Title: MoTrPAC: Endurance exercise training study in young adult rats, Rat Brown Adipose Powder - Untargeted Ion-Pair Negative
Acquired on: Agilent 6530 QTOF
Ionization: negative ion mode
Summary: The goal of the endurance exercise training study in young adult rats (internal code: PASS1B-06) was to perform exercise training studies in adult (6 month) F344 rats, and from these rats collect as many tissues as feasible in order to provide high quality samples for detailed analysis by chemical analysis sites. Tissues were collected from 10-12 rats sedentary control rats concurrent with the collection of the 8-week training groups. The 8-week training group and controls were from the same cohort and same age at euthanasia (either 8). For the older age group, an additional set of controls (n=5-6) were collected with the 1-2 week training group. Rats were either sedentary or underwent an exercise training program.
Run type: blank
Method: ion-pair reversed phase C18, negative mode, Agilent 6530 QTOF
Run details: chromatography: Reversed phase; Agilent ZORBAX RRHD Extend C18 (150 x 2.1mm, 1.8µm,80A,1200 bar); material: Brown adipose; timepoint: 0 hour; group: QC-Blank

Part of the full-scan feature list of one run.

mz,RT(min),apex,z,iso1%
837.561,17.24,6.2e3,-,-
958.634,17.24,5.6e3,-,-
884.618,17.25,1.3e4,1,51
409.311,17.27,9.4e3,1,30
804.639,17.33,1.7e4,-,-
806.623,17.35,1.7e4,1,60
727.645,17.37,3.9e4,-,-
668.628,17.37,3.6e4,1,37
942.586,17.37,9.4e3,1,74
793.568,17.37,8.0e3,-,-
729.596,17.40,7.8e3,-,-
413.328,17.40,5.0e3,-,-
731.624,17.42,7.2e4,1,43
883.620,17.42,2.2e4,-,-
728.647,17.43,2.3e4,1,47
793.577,17.43,9.7e3,-,-
780.566,17.43,5.4e3,-,-
865.599,17.45,1.2e4,1,84
704.570,17.45,1.1e4,-,-
849.536,17.45,7.3e3,1,43
863.579,17.45,5.8e3,-,-
764.556,17.47,2.0e4,-,-
819.553,17.47,1.1e4,1,47
701.594,17.47,5.0e3,-,-
944.585,17.47,4.8e3,-,-
808.598,17.48,1.3e5,1,62
730.621,17.48,1.3e5,-,-
667.625,17.48,6.2e4,-,-
790.589,17.48,4.7e4,1,60
882.618,17.48,3.5e4,-,-
787.613,17.48,3.1e4,1,62
868.567,17.48,2.7e4,1,69
728.596,17.48,1.8e4,-,-
822.612,17.48,1.2e4,1,64
956.637,17.48,1.0e4,-,-
761.582,17.48,8.4e3,-,-
861.566,17.48,7.9e3,1,57
881.636,17.48,7.7e3,-,-
652.597,17.48,5.2e3,-,-
821.566,17.48,5.1e3,-,-
